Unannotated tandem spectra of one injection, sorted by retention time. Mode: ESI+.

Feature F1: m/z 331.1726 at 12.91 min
mz = { 69.0705, 83.0854, 109.0978, 123.1171, 157.0669, 175.0730, 185.0948, 187.0781, 189.0901, 201.0947, 203.1064, 213.0961, 217.0889, 221.0807, 229.1248, 243.1043, 261.1097, 269.1535 };
intensity = { 100, 55, 34, 30, 28, 54, 25, 33, 28, 33, 25, 26, 32, 29, 28, 26, 41, 24 };

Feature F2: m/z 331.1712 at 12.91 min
mz = { 69.0713, 83.0852, 121.1041, 175.0753, 187.0733, 189.0916, 201.0935, 213.0904, 215.1049, 221.0883, 225.0855, 227.1051, 229.1199, 231.1047, 235.0948, 243.1045, 251.1467, 261.1112 };
intensity = { 100, 67, 32, 34, 39, 33, 37, 40, 30, 28, 31, 34, 28, 29, 30, 28, 34, 69 };

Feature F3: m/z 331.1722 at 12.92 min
mz = { 69.0699, 83.0840, 109.1010, 121.1039, 123.1201, 171.0816, 175.0727, 187.0699, 189.0891, 197.0950, 201.0917, 213.0933, 221.0951, 227.1099, 229.1185, 251.1514, 261.1145, 269.1549 };
intensity = { 100, 79, 40, 38, 38, 32, 37, 29, 37, 34, 78, 32, 41, 44, 48, 29, 83, 35 };

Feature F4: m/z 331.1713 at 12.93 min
mz = { 69.0705, 81.0696, 83.0851, 109.1018, 121.1013, 157.0621, 175.0775, 187.0806, 189.0909, 197.1025, 201.0917, 215.1074, 225.1250, 229.1198, 261.1165, 269.1579, 295.1631, 313.1885 };
intensity = { 100, 28, 84, 33, 39, 28, 46, 47, 47, 47, 65, 39, 32, 34, 33, 29, 39, 31 };

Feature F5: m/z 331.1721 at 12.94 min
mz = { 69.0703, 83.0840, 123.1153, 137.0632, 157.0627, 175.0742, 177.0899, 183.1113, 185.0964, 187.0742, 197.0942, 201.0879, 217.0834, 221.0817, 235.0970, 253.1219, 261.1077, 269.1555 };
intensity = { 100, 51, 26, 31, 41, 26, 28, 25, 26, 33, 29, 59, 25, 26, 30, 25, 41, 25 };

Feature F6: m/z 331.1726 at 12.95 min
mz = { 69.0698, 83.0873, 121.1000, 157.0648, 175.0746, 177.0891, 187.0782, 197.0974, 197.1245, 201.0916, 203.0697, 203.1040, 211.1077, 213.0934, 217.0861, 229.1180, 261.1098, 295.1753 };
intensity = { 100, 55, 29, 41, 33, 27, 32, 42, 31, 68, 27, 28, 31, 37, 33, 29, 47, 28 };

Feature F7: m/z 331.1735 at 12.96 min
mz = { 69.0702, 81.0681, 83.0837, 121.1013, 123.1122, 137.0594, 157.0617, 171.0787, 175.0747, 189.0901, 201.0878, 203.1053, 215.1054, 227.1061, 229.1186, 253.1174, 261.1095, 295.1670 };
intensity = { 100, 24, 63, 37, 26, 24, 39, 27, 34, 26, 55, 35, 27, 38, 27, 29, 46, 24 };

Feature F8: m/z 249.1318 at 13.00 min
mz = { 79.0519, 81.0350, 81.0685, 83.0489, 84.0536, 95.0132, 105.0714, 109.0645, 121.0267, 123.0792, 133.0631, 147.0814, 151.0752, 152.0769 };
intensity = { 3, 6, 5, 100, 8, 11, 5, 8, 2, 4, 7, 4, 38, 4 };

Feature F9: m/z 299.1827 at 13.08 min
mz = { 149.0578, 171.0720, 183.0856, 185.0970, 197.0991, 199.0721, 211.1124, 212.1190, 215.2465, 225.1280, 226.1297, 238.1371, 239.1442, 240.1462, 256.1480, 281.1925, 282.1940, 283.1960 };
intensity = { 7, 8, 8, 7, 12, 6, 12, 6, 7, 35, 10, 16, 34, 8, 6, 100, 18, 8 };

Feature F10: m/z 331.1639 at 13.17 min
mz = { 83.0857, 161.0617, 163.0732, 175.0760, 189.0895, 205.0884, 213.0912, 215.1054, 227.1104, 229.1262, 243.0978, 244.1069, 257.1186, 258.1205, 269.1528, 271.1715, 313.1824, 314.1869 };
intensity = { 13, 13, 34, 11, 8, 8, 47, 16, 18, 12, 10, 12, 52, 22, 44, 8, 100, 28 };

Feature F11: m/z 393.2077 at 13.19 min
mz = { 83.0485, 95.0497, 95.0846, 134.1155, 136.1468, 137.1453, 173.0907, 174.1123, 191.1398, 201.1323, 209.1653, 219.1370, 237.1774, 255.1618, 297.1847, 376.2599, 377.2630, 377.3209 };
intensity = { 10, 19, 5, 6, 6, 7, 7, 6, 27, 16, 8, 13, 6, 7, 12, 100, 32, 13 };

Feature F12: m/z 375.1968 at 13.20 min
mz = { 67.0537, 83.0497, 83.0952, 95.0503, 96.0700, 113.0967, 175.1606, 191.1460, 201.1245, 202.1343, 209.1513, 231.1378, 233.1544, 269.1884, 292.2006, 297.1856, 302.1919, 315.1915 };
intensity = { 20, 35, 10, 100, 8, 11, 10, 17, 36, 10, 12, 9, 11, 9, 9, 12, 12, 27 };

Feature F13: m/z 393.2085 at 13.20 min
mz = { 95.0488, 113.0939, 119.0832, 133.1047, 173.1322, 175.1495, 189.0900, 191.1431, 201.1256, 203.1380, 219.1383, 233.1470, 245.1493, 251.1625, 297.1698, 315.1914, 376.2587, 377.2697 };
intensity = { 20, 9, 10, 14, 6, 16, 6, 35, 18, 5, 19, 6, 8, 6, 22, 6, 100, 20 };

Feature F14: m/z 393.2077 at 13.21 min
mz = { 67.0548, 95.0503, 119.0879, 133.1014, 175.1492, 191.1419, 192.1456, 201.1266, 202.1327, 209.1499, 219.1378, 251.1676, 255.1585, 297.1759, 299.1887, 315.1959, 376.2565, 377.2744 };
intensity = { 11, 41, 16, 34, 29, 60, 11, 49, 17, 16, 46, 13, 13, 33, 11, 13, 100, 26 };

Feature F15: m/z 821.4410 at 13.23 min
mz = { 113.0944, 175.1440, 231.1306, 237.1426, 297.1715, 298.1842, 305.2120, 309.1665, 315.1955, 323.1849, 333.2095, 357.2100, 375.2163, 376.2251, 393.2272, 394.2211, 411.2425, 413.1980 };
intensity = { 12, 18, 7, 8, 51, 9, 10, 25, 20, 12, 20, 16, 100, 33, 57, 8, 9, 10 };

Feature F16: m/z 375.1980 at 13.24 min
mz = { 67.0553, 83.0490, 95.0491, 95.0869, 113.0962, 121.1001, 133.0984, 173.1309, 175.1462, 177.1275, 187.1411, 191.1448, 201.1276, 202.1306, 233.1508, 297.1812, 315.1922, 316.1952 };
intensity = { 21, 69, 100, 10, 10, 9, 9, 11, 11, 10, 9, 22, 51, 10, 11, 16, 38, 9 };

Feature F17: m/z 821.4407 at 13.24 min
mz = { 113.0977, 175.1463, 201.1300, 231.1435, 297.1749, 298.1817, 309.1756, 315.1946, 323.1847, 333.2083, 357.2106, 375.2228, 376.2199, 393.2279, 394.2257, 411.2401, 412.2306, 413.1900 };
intensity = { 20, 10, 13, 8, 47, 14, 21, 35, 12, 24, 15, 100, 27, 40, 20, 9, 10, 10 };

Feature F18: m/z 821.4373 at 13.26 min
mz = { 113.0969, 201.1303, 255.1588, 287.1974, 297.1754, 298.1766, 309.1705, 310.1751, 315.1931, 323.1879, 333.2021, 357.2062, 375.2164, 376.2143, 393.2306, 394.2290, 413.1936, 433.2272 };
intensity = { 20, 8, 9, 12, 60, 16, 35, 10, 31, 8, 27, 23, 100, 24, 73, 12, 8, 10 };

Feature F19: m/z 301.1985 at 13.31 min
mz = { 121.0656, 147.0805, 159.0793, 161.0950, 171.0810, 173.0948, 175.1132, 185.0968, 199.1099, 199.1442, 200.1189, 201.1298, 213.1305, 215.1462, 227.1421, 228.1450, 241.1609, 283.2046 };
intensity = { 15, 19, 24, 24, 25, 45, 60, 60, 25, 15, 14, 13, 30, 30, 100, 15, 17, 56 };

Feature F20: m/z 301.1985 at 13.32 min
mz = { 81.0697, 109.1002, 147.0807, 159.0832, 161.0951, 171.0792, 173.0960, 175.1126, 185.0960, 199.1112, 201.1308, 213.1272, 214.1343, 215.1420, 227.1426, 228.1513, 241.1587, 283.2090 };
intensity = { 21, 14, 17, 27, 28, 23, 59, 55, 73, 33, 21, 44, 16, 41, 100, 14, 16, 61 };

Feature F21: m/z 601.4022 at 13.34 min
mz = { 159.0783, 161.1017, 171.0857, 213.1267, 215.1364, 225.1319, 227.1449, 229.1613, 241.1610, 245.1572, 281.1931, 283.2061, 297.2259, 299.2026, 565.4115, 566.4110, 583.4173, 584.4136 };
intensity = { 9, 10, 10, 13, 15, 9, 15, 11, 9, 12, 9, 16, 15, 14, 54, 26, 100, 67 };

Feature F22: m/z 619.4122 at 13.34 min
mz = { 161.0977, 173.0953, 213.1250, 215.1418, 227.1436, 229.1561, 245.1536, 281.1906, 283.2071, 284.2089, 285.2242, 297.2223, 301.2221, 565.4011, 566.4063, 583.4152, 584.4171, 601.4253 };
intensity = { 15, 17, 17, 27, 45, 19, 42, 18, 74, 21, 14, 15, 26, 65, 31, 100, 62, 29 };

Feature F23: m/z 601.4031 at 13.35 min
mz = { 161.0961, 173.0956, 175.1119, 187.1168, 215.1439, 227.1450, 229.1581, 241.1630, 245.1513, 281.1910, 283.2044, 297.2265, 299.1986, 565.4088, 566.4019, 583.4119, 584.4200, 585.4185 };
intensity = { 14, 7, 12, 7, 8, 11, 17, 7, 16, 8, 9, 13, 12, 34, 18, 100, 45, 7 };

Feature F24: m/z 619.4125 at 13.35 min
mz = { 161.0970, 173.0950, 213.1266, 215.1406, 227.1419, 229.1593, 245.1527, 283.2061, 284.2155, 297.2249, 301.2174, 565.4015, 566.4053, 583.4122, 584.4173, 585.4193, 601.4280, 602.4260 };
intensity = { 17, 12, 19, 19, 46, 17, 33, 63, 12, 12, 16, 53, 29, 100, 43, 12, 26, 16 };

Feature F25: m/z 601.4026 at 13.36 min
mz = { 159.0817, 161.1017, 175.1119, 213.1288, 225.1279, 227.1438, 229.1605, 241.1606, 245.1542, 269.1862, 281.1897, 283.2073, 297.2282, 299.1995, 565.3995, 566.4208, 583.4183, 584.4186 };
intensity = { 8, 11, 12, 9, 9, 11, 12, 12, 11, 10, 11, 13, 15, 13, 48, 18, 100, 40 };

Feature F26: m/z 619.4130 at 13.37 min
mz = { 161.0958, 175.1096, 213.1279, 215.1430, 227.1455, 229.1566, 245.1539, 281.1901, 283.2062, 284.2078, 297.2202, 301.2109, 565.4009, 566.4084, 583.4135, 584.4161, 601.4233, 602.4266 };
intensity = { 15, 11, 15, 14, 42, 20, 24, 13, 74, 15, 16, 15, 60, 25, 100, 47, 20, 11 };

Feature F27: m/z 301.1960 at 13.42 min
mz = { 81.0697, 121.0642, 147.0796, 159.0797, 161.0970, 171.0803, 173.0972, 175.1115, 185.0947, 199.1097, 201.1286, 212.1188, 213.1271, 215.1423, 227.1421, 228.1514, 241.1594, 283.2067 };
intensity = { 21, 17, 24, 42, 29, 19, 53, 64, 75, 30, 24, 16, 43, 44, 100, 18, 18, 62 };

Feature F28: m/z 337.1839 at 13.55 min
mz = { 69.0703, 93.0683, 109.1021, 117.0693, 119.0855, 145.0978, 157.1011, 159.1146, 163.0708, 191.1044, 199.1128, 203.1081, 213.1634, 217.1205, 231.1798, 241.1548, 259.1693, 277.1837 };
intensity = { 29, 17, 100, 19, 17, 24, 25, 17, 17, 29, 19, 28, 35, 31, 17, 19, 64, 32 };

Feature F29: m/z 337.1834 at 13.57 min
mz = { 67.0538, 69.0690, 81.0687, 93.0696, 95.0860, 107.0866, 109.1015, 145.1026, 157.0958, 163.0707, 191.1037, 203.1087, 213.1643, 217.1244, 231.1656, 241.1597, 259.1725, 277.1791 };
intensity = { 24, 22, 18, 18, 18, 21, 100, 21, 19, 18, 16, 29, 29, 17, 19, 16, 50, 25 };

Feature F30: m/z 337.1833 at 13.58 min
mz = { 69.0694, 81.0689, 95.0845, 109.1015, 145.1025, 147.1158, 157.1015, 159.1166, 163.0713, 171.1171, 177.0910, 189.0936, 203.1042, 213.1642, 217.1206, 229.1572, 259.1712, 277.1819 };
intensity = { 23, 16, 13, 100, 22, 21, 14, 17, 16, 13, 19, 18, 27, 24, 20, 16, 43, 18 };

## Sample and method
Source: Eremophila duttonii
Instrument: micrOTOF-Q II
Setting: eremean
Phylogenetic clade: h
Material: leaf extract
Study: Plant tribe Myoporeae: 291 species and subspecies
